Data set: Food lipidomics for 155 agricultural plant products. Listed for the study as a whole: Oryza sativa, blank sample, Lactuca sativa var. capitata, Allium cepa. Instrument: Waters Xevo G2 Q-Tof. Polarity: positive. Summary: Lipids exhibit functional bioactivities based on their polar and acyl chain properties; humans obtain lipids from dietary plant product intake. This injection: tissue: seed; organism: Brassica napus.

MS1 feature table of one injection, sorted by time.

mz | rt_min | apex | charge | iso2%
460.3553 | 2.71 | 6.5e2 | - | -
149.0229 | 2.71 | 5.9e2 | - | -
283.2601 | 2.71 | 5.7e2 | - | -
199.1641 | 2.71 | 5.5e2 | - | -
346.2901 | 2.71 | 5.0e2 | - | -
460.3637 | 2.71 | 4.4e2 | - | -
157.1307 | 2.71 | 3.2e2 | - | -
284.2963 | 2.72 | 3.9e2 | - | -
525.3867 | 2.72 | 3.8e2 | - | -
127.1140 | 2.72 | 3.6e2 | - | -
419.3097 | 2.72 | 5.7e2 | - | -
193.1371 | 2.72 | 5.2e2 | - | -
293.1794 | 2.72 | 3.9e2 | - | -
179.0686 | 2.72 | 3.3e2 | - | -
371.3167 | 2.72 | 3.2e2 | - | -
339.3375 | 2.73 | 4.7e2 | - | -
305.2516 | 2.73 | 4.3e2 | - | -
272.2789 | 2.73 | 4.0e2 | - | -
504.3239 | 2.73 | 4.0e2 | - | -
419.3169 | 2.73 | 6.8e2 | - | -
298.2759 | 2.73 | 6.1e2 | - | -
135.0996 | 2.74 | 5.1e2 | - | -
171.1477 | 2.74 | 1.7e3 | 1 | -
405.2632 | 2.74 | 8.0e2 | - | -
156.1155 | 2.74 | 6.4e2 | - | -
389.1466 | 2.74 | 4.0e2 | - | -
251.1845 | 2.74 | 1.5e3 | 1 | -
271.2740 | 2.75 | 1.5e3 | - | -
193.1446 | 2.75 | 8.4e2 | - | -
524.3973 | 2.75 | 5.1e2 | - | -
298.2712 | 2.75 | 4.5e2 | - | -
387.1495 | 2.75 | 3.5e2 | - | -
175.1420 | 2.75 | 3.3e2 | - | -
198.1845 | 2.75 | 3.3e2 | - | -
198.1589 | 2.75 | 3.1e2 | - | -
338.3355 | 2.76 | 1.5e3 | - | -
279.1608 | 2.76 | 1.1e3 | - | -
199.1684 | 2.76 | 6.6e2 | - | -
195.1221 | 2.76 | 4.9e2 | - | -
420.3245 | 2.76 | 4.2e2 | - | -
139.0424 | 2.76 | 3.8e2 | - | -
271.2254 | 2.76 | 3.3e2 | - | -
226.1804 | 2.76 | 1.1e3 | - | -
424.2809 | 2.76 | 5.6e2 | - | -
566.3825 | 2.76 | 4.2e2 | - | -
111.0931 | 2.76 | 3.4e2 | - | -
155.1087 | 2.76 | 3.3e2 | - | -
127.1103 | 2.76 | 3.2e2 | - | -
418.2415 | 2.76 | 3.1e2 | - | -
284.2941 | 2.77 | 1.2e3 | - | -
209.1757 | 2.77 | 9.2e2 | - | -
408.3048 | 2.77 | 8.5e2 | - | -
103.9615 | 2.77 | 7.7e2 | - | -
107.0731 | 2.77 | 3.7e2 | - | -
141.1278 | 2.77 | 3.1e2 | - | -
163.1494 | 2.77 | 9.1e2 | - | -
211.1712 | 2.77 | 8.3e2 | - | -
191.1410 | 2.77 | 8.2e2 | - | -
174.1323 | 2.77 | 4.5e2 | - | -
386.3379 | 2.77 | 3.9e2 | - | -
181.1632 | 2.77 | 3.6e2 | - | -
187.1289 | 2.77 | 3.4e2 | - | -
173.1325 | 2.77 | 1.9e3 | - | -
209.1546 | 2.77 | 1.4e3 | - | -
270.2439 | 2.77 | 1.1e3 | - | -
244.1921 | 2.77 | 9.5e2 | - | -
175.1479 | 2.77 | 8.7e2 | - | -
193.1609 | 2.77 | 6.8e2 | - | -
771.6492 | 2.77 | 6.6e2 | - | -
409.3170 | 2.78 | 4.3e2 | - | -
418.2326 | 2.78 | 4.0e2 | - | -
227.2103 | 2.78 | 3.8e2 | - | -
149.1347 | 2.78 | 3.5e2 | - | -
119.0900 | 2.78 | 8.1e2 | - | -
417.3635 | 2.78 | 6.1e2 | - | -
207.1589 | 2.78 | 5.3e2 | - | -
139.0452 | 2.78 | 5.3e2 | - | -
234.0545 | 2.79 | 5.2e2 | - | -
794.5339 | 2.79 | 4.3e2 | - | -
267.1439 | 2.79 | 4.3e2 | - | -
417.3004 | 2.79 | 3.5e2 | - | -
211.1679 | 2.79 | 4.7e2 | - | -
339.3499 | 2.79 | 3.8e2 | - | -
129.1021 | 2.80 | 1.3e3 | - | -
444.3811 | 2.80 | 7.1e2 | - | -
214.1833 | 2.80 | 3.1e2 | - | -
283.2628 | 2.81 | 9.4e2 | - | -
279.1580 | 2.81 | 9.4e2 | - | -
313.2793 | 2.81 | 3.5e2 | - | -
338.3390 | 2.81 | 1.4e3 | - | -
251.1821 | 2.81 | 9.8e2 | - | -
129.1066 | 2.81 | 8.1e2 | - | -
385.3529 | 2.82 | 9.4e2 | - | -
114.0913 | 2.82 | 6.2e2 | - | -
524.3901 | 2.82 | 5.8e2 | - | -
271.2749 | 2.82 | 8.7e2 | - | -
338.3436 | 2.83 | 2.0e3 | - | -
311.2919 | 2.83 | 4.7e2 | - | -
418.2378 | 2.83 | 4.2e2 | - | -
267.1492 | 2.83 | 8.0e2 | - | -
103.9537 | 2.84 | 8.8e2 | - | -
282.2178 | 2.84 | 4.9e2 | - | -
351.2442 | 2.84 | 3.9e2 | - | -
139.0504 | 2.84 | 4.9e2 | - | -
309.2246 | 2.84 | 3.4e2 | - | -
339.3426 | 2.84 | 5.8e2 | - | -
338.3407 | 2.85 | 1.4e3 | - | -
343.2825 | 2.85 | 3.9e2 | - | -
460.3665 | 2.85 | 3.6e2 | - | -
139.0419 | 2.85 | 7.2e2 | - | -
279.1631 | 2.85 | 6.3e2 | - | -
327.0788 | 2.85 | 4.0e2 | - | -
207.1598 | 2.86 | 4.7e2 | - | -
195.1230 | 2.86 | 4.7e2 | - | -
183.0968 | 2.86 | 3.6e2 | - | -
504.3217 | 2.86 | 3.1e2 | - | -
199.1734 | 2.86 | 5.1e2 | - | -
234.0561 | 2.86 | 3.6e2 | - | -
102.0906 | 2.87 | 7.3e2 | - | -
151.0966 | 2.87 | 7.0e2 | - | -
357.3024 | 2.87 | 6.6e2 | - | -
566.3720 | 2.87 | 5.0e2 | - | -
127.1138 | 2.87 | 3.5e2 | - | -
111.0906 | 2.87 | 3.5e2 | - | -
117.0910 | 2.87 | 5.0e2 | - | -
103.1120 | 2.87 | 4.0e2 | - | -
392.2862 | 2.87 | 5.7e2 | - | -
251.1956 | 2.87 | 4.9e2 | - | -
163.1326 | 2.87 | 4.0e2 | - | -
142.9388 | 2.88 | 4.3e2 | - | -
420.3167 | 2.88 | 3.6e2 | - | -
105.9534 | 2.88 | 5.2e2 | - | -
488.3847 | 2.88 | 3.9e2 | - | -
116.1063 | 2.88 | 3.8e2 | - | -
275.2564 | 2.89 | 4.9e2 | - | -
193.1471 | 2.90 | 7.7e2 | - | -
175.1517 | 2.90 | 7.5e2 | - | -
417.3706 | 2.90 | 7.4e2 | - | -
579.4181 | 2.90 | 5.4e2 | - | -
578.3930 | 2.90 | 5.1e2 | - | -
103.1156 | 2.90 | 3.2e2 | - | -
209.1546 | 2.90 | 9.1e2 | - | -
227.1628 | 2.90 | 8.0e2 | - | -
163.1465 | 2.90 | 7.5e2 | - | -
175.1487 | 2.90 | 6.1e2 | - | -
725.5097 | 2.90 | 5.5e2 | - | -
181.1598 | 2.90 | 5.2e2 | - | -
139.0497 | 2.90 | 4.2e2 | - | -
242.2139 | 2.90 | 3.3e2 | - | -
724.5167 | 2.91 | 1.1e3 | - | -
271.2784 | 2.91 | 9.4e2 | - | -
198.1846 | 2.91 | 7.1e2 | - | -
408.3075 | 2.91 | 6.7e2 | - | -
287.2172 | 2.91 | 5.9e2 | - | -
578.4193 | 2.91 | 1.3e3 | - | -
226.1783 | 2.91 | 9.5e2 | - | -
209.1524 | 2.91 | 9.2e2 | - | -
658.4668 | 2.91 | 6.2e2 | - | -
199.1689 | 2.91 | 6.2e2 | - | -
119.0912 | 2.91 | 4.8e2 | - | -
179.0665 | 2.91 | 4.5e2 | - | -
252.1883 | 2.91 | 3.4e2 | - | -
309.2259 | 2.91 | 3.3e2 | - | -
193.1600 | 2.92 | 1.1e3 | - | -
173.1329 | 2.92 | 1.1e3 | - | -
103.1109 | 2.92 | 9.7e2 | - | -
191.1422 | 2.92 | 6.3e2 | - | -
171.1322 | 2.92 | 3.8e2 | - | -
167.0316 | 2.92 | 3.7e2 | - | -
166.9594 | 2.92 | 3.4e2 | - | -
444.3808 | 2.92 | 1.8e3 | - | -
149.0203 | 2.92 | 1.1e3 | - | -
245.1924 | 2.92 | 6.5e2 | - | -
195.1254 | 2.92 | 6.1e2 | - | -
163.1409 | 2.92 | 5.7e2 | - | -
371.3177 | 2.92 | 3.5e2 | - | -
149.0253 | 2.93 | 8.2e2 | - | -
540.4199 | 2.93 | 7.4e2 | - | -
279.1549 | 2.93 | 7.0e2 | - | -
121.1027 | 2.93 | 4.3e2 | - | -
267.1442 | 2.93 | 5.8e2 | - | -
188.9602 | 2.93 | 1.8e3 | - | -
392.2852 | 2.93 | 7.3e2 | - | -
163.1518 | 2.93 | 5.6e2 | - | -
337.3095 | 2.93 | 5.4e2 | - | -
293.1904 | 2.93 | 5.0e2 | - | -
207.1619 | 2.94 | 5.1e2 | - | -
490.3721 | 2.94 | 4.7e2 | - | -
142.9418 | 2.94 | 3.2e2 | - | -
419.3228 | 2.94 | 6.6e2 | - | -
193.1642 | 2.95 | 3.7e2 | - | -
130.0499 | 2.95 | 3.7e2 | - | -
275.2556 | 2.95 | 3.1e2 | - | -
385.3478 | 2.95 | 8.8e2 | - | -
524.3949 | 2.95 | 4.8e2 | - | -
305.2602 | 2.95 | 4.2e2 | - | -
237.1680 | 2.95 | 4.1e2 | - | -
419.3149 | 2.96 | 1.1e3 | - | -
139.0440 | 2.96 | 7.8e2 | - | -
420.3266 | 2.96 | 5.7e2 | - | -
293.1723 | 2.96 | 5.7e2 | - | -
171.0999 | 2.96 | 3.1e2 | - | -
199.1722 | 2.97 | 4.1e2 | - | -
139.0515 | 2.97 | 3.7e2 | - | -
251.1849 | 2.97 | 1.3e3 | - | -
156.1146 | 2.97 | 3.1e2 | - | -
215.0275 | 2.98 | 3.4e2 | - | -
797.5392 | 2.98 | 1.3e3 | - | -
171.1510 | 2.99 | 1.7e3 | - | -
357.2983 | 2.99 | 9.2e2 | - | -
226.1854 | 2.99 | 3.7e2 | - | -
419.3095 | 2.99 | 9.1e2 | - | -
164.9552 | 2.99 | 5.3e2 | - | -
193.1445 | 3.00 | 8.1e2 | - | -
374.3267 | 3.00 | 7.5e2 | - | -
418.2346 | 3.00 | 4.0e2 | - | -
488.3889 | 3.00 | 3.8e2 | - | -
117.0911 | 3.00 | 3.7e2 | - | -
310.3067 | 3.00 | 1.4e3 | - | -
207.1565 | 3.00 | 5.1e2 | - | -
420.3117 | 3.01 | 4.4e2 | - | -
433.2966 | 3.01 | 3.5e2 | - | -
284.2886 | 3.01 | 6.5e2 | - | -
111.0918 | 3.01 | 4.1e2 | - | -
443.3675 | 3.01 | 3.8e2 | - | -
377.2755 | 3.01 | 3.7e2 | - | -
375.3335 | 3.01 | 3.3e2 | - | -
405.2599 | 3.01 | 3.3e2 | - | -
384.3510 | 3.01 | 6.5e2 | - | -
399.3223 | 3.01 | 6.1e2 | - | -
149.0281 | 3.01 | 5.4e2 | - | -
441.3724 | 3.01 | 4.2e2 | - | -
279.1591 | 3.02 | 9.6e2 | - | -
129.1046 | 3.02 | 8.7e2 | - | -
797.5590 | 3.02 | 5.4e2 | - | -
187.1291 | 3.02 | 5.0e2 | - | -
798.5499 | 3.02 | 4.4e2 | - | -
797.5224 | 3.02 | 4.2e2 | - | -
384.3386 | 3.02 | 9.3e2 | 1 | -
193.1400 | 3.02 | 8.3e2 | - | -
142.9411 | 3.02 | 4.3e2 | - | -
251.1844 | 3.03 | 1.4e3 | - | -
199.1688 | 3.03 | 6.1e2 | - | -
103.9565 | 3.03 | 3.9e2 | - | -
127.1125 | 3.03 | 3.3e2 | - | -
121.1223 | 3.04 | 8.8e2 | - | -
179.0721 | 3.04 | 4.2e2 | - | -
435.3322 | 3.06 | 5.3e2 | - | -
199.1721 | 3.06 | 4.6e2 | - | -
601.4135 | 3.06 | 3.9e2 | - | -
379.3370 | 3.07 | 1.1e3 | - | -
384.3462 | 3.07 | 6.5e2 | - | -
166.9558 | 3.07 | 4.7e2 | - | -
418.2344 | 3.07 | 4.5e2 | - | -
338.3432 | 3.07 | 4.3e2 | - | -
309.2244 | 3.09 | 8.5e2 | - | -
139.1092 | 3.09 | 5.8e2 | - | -
198.1585 | 3.09 | 5.0e2 | - | -
583.3916 | 3.09 | 4.7e2 | - | -
237.1840 | 3.09 | 4.3e2 | - | -
435.3090 | 3.09 | 3.5e2 | - | -
146.9846 | 3.10 | 1.1e3 | - | -
556.3795 | 3.10 | 3.2e2 | - | -
114.0916 | 3.11 | 6.6e2 | - | -
524.3973 | 3.11 | 5.7e2 | - | -
121.1261 | 3.12 | 5.0e2 | - | -
398.2881 | 3.12 | 3.1e2 | - | -
772.5501 | 3.13 | 7.7e2 | - | -
397.2940 | 3.13 | 6.1e2 | - | -
384.3392 | 3.13 | 5.4e2 | - | -
226.1795 | 3.13 | 4.6e2 | - | -
385.3362 | 3.13 | 3.3e2 | - | -
336.3265 | 3.14 | 9.4e2 | - | -
135.1017 | 3.14 | 4.8e2 | - | -
185.1171 | 3.14 | 4.7e2 | - | -
450.3426 | 3.15 | 1.3e3 | - | -
430.2426 | 3.15 | 7.4e2 | - | -
111.0923 | 3.15 | 3.5e2 | - | -
357.3038 | 3.15 | 3.1e2 | - | -
228.1939 | 3.16 | 1.2e3 | - | -
772.5331 | 3.16 | 6.1e2 | - | -
103.1126 | 3.16 | 5.8e2 | - | -
508.3906 | 3.16 | 3.4e2 | - | -
280.1629 | 3.17 | 1.3e3 | - | -
384.3450 | 3.17 | 7.0e2 | - | -
796.5539 | 3.18 | 1.6e3 | - | -
419.3135 | 3.18 | 1.0e3 | - | -
261.1471 | 3.19 | 1.6e3 | 1 | -
209.0815 | 3.19 | 1.0e3 | - | -
437.3585 | 3.19 | 6.8e2 | - | -
113.1360 | 3.19 | 6.6e2 | - | -
478.3430 | 3.19 | 5.0e2 | - | -
157.1368 | 3.19 | 3.5e2 | - | -
436.3405 | 3.20 | 1.2e3 | - | -
113.1324 | 3.20 | 8.4e2 | - | -
804.5435 | 3.20 | 7.9e2 | - | -
191.0716 | 3.20 | 6.1e2 | - | -
261.1523 | 3.21 | 1.6e3 | - | -
524.3959 | 3.21 | 9.3e2 | - | -
408.3164 | 3.21 | 3.2e2 | - | -
422.3348 | 3.23 | 1.2e3 | - | -
193.1467 | 3.23 | 5.1e2 | - | -
427.3778 | 3.23 | 4.6e2 | - | -
139.0484 | 3.23 | 3.7e2 | - | -
258.1247 | 3.23 | 3.4e2 | - | -
177.1634 | 3.24 | 5.9e2 | - | -
597.4187 | 3.25 | 1.1e3 | - | -
388.3379 | 3.25 | 7.6e2 | - | -
415.2692 | 3.25 | 3.8e2 | - | -
385.3443 | 3.25 | 3.5e2 | - | -
151.0975 | 3.27 | 6.5e2 | - | -
163.1341 | 3.27 | 4.8e2 | - | -
114.0934 | 3.27 | 4.2e2 | - | -
244.1945 | 3.27 | 3.4e2 | - | -
117.0922 | 3.28 | 3.6e2 | - | -
386.2702 | 3.30 | 4.5e2 | - | -
195.1207 | 3.30 | 4.4e2 | - | -
207.1602 | 3.30 | 4.1e2 | - | -
199.1666 | 3.32 | 5.6e2 | - | -
193.1425 | 3.33 | 7.2e2 | - | -
167.0297 | 3.33 | 5.1e2 | - | -
139.0444 | 3.33 | 3.9e2 | - | -
119.0900 | 3.33 | 3.1e2 | - | -
393.2887 | 3.33 | 1.9e3 | - | -
774.5592 | 3.33 | 1.8e3 | 1 | -
872.5215 | 3.33 | 1.2e3 | 1 | -
430.3660 | 3.33 | 7.0e2 | - | -
790.5529 | 3.33 | 4.4e2 | - | -
419.3177 | 3.34 | 1.9e3 | - | -
139.0482 | 3.34 | 5.3e2 | - | -
237.1727 | 3.34 | 3.8e2 | - | -
932.5340 | 3.34 | 3.8e2 | - | -
384.3645 | 3.35 | 1.9e3 | - | -
1148.8330 | 3.35 | 1.2e3 | - | -
601.3949 | 3.35 | 6.9e2 | - | -
187.1269 | 3.35 | 3.6e2 | - | -
601.3607 | 3.35 | 3.3e2 | - | -
799.5577 | 3.37 | 7.8e2 | - | -
102.0946 | 3.37 | 7.2e2 | - | -
752.5156 | 3.37 | 7.1e2 | - | -
226.1899 | 3.37 | 3.1e2 | - | -
171.1494 | 3.38 | 1.8e3 | - | -
816.5755 | 3.38 | 8.0e2 | - | -
478.3486 | 3.38 | 3.6e2 | - | -
618.4653 | 3.39 | 9.0e2 | - | -
312.3282 | 3.39 | 6.8e2 | - | -
164.9603 | 3.39 | 3.6e2 | - | -
666.5258 | 3.40 | 5.0e2 | - | -
798.5386 | 3.41 | 8.3e2 | - | -
802.5671 | 3.41 | 7.9e2 | - | -
258.1187 | 3.41 | 3.9e2 | - | -
372.3305 | 3.41 | 3.3e2 | - | -
261.1446 | 3.42 | 9.4e2 | - | -
114.0938 | 3.45 | 5.6e2 | - | -
385.3322 | 3.45 | 5.3e2 | - | -
187.1310 | 3.45 | 3.2e2 | - | -
157.1358 | 3.47 | 5.7e2 | - | -
199.1759 | 3.47 | 4.3e2 | - | -
114.0983 | 3.47 | 3.2e2 | - | -
857.5077 | 3.50 | 1.5e3 | - | -
615.4033 | 3.50 | 1.1e3 | - | -
449.3378 | 3.50 | 1.0e3 | - | -
430.3887 | 3.50 | 1.0e3 | - | -
464.3651 | 3.50 | 7.6e2 | - | -
427.3667 | 3.50 | 7.0e2 | - | -
422.3241 | 3.52 | 7.6e2 | - | -
826.6062 | 3.52 | 6.9e2 | 1 | -
802.5936 | 3.52 | 5.5e2 | - | -
199.1691 | 3.52 | 4.8e2 | - | -
464.3803 | 3.52 | 4.3e2 | - | -
205.0852 | 3.52 | 3.8e2 | - | -
119.0916 | 3.52 | 3.6e2 | - | -
198.1615 | 3.52 | 3.4e2 | - | -
524.3975 | 3.52 | 3.3e2 | - | -
854.6484 | 3.54 | 1.2e3 | - | -
478.3639 | 3.54 | 5.7e2 | - | -
506.3770 | 3.54 | 5.4e2 | - | -
929.5992 | 3.54 | 5.1e2 | - | -
798.5743 | 3.54 | 4.0e2 | - | -
450.3582 | 3.55 | 1.2e3 | - | -
384.3344 | 3.55 | 6.3e2 | - | -
465.3697 | 3.55 | 3.2e2 | - | -
372.3181 | 3.55 | 3.1e2 | - | -
103.1156 | 3.57 | 4.2e2 | - | -
275.1642 | 3.59 | 1.6e3 | - | -
457.2711 | 3.59 | 1.1e3 | 1 | -
164.9554 | 3.59 | 3.5e2 | - | -
163.1334 | 3.59 | 3.4e2 | - | -
267.1483 | 3.61 | 6.6e2 | - | -
129.1029 | 3.63 | 1.3e3 | - | -
856.5088 | 3.63 | 9.3e2 | - | -
371.3103 | 3.65 | 1.1e3 | - | -
237.1735 | 3.65 | 5.1e2 | - | -
195.1186 | 3.65 | 4.9e2 | - | -
156.1142 | 3.65 | 3.7e2 | - | -
489.3981 | 3.68 | 5.7e2 | - | -
898.4874 | 3.68 | 5.4e2 | - | -
457.4030 | 3.68 | 4.5e2 | - | -
171.1332 | 3.68 | 3.9e2 | - | -
599.5065 | 3.70 | 1.7e3 | - | -
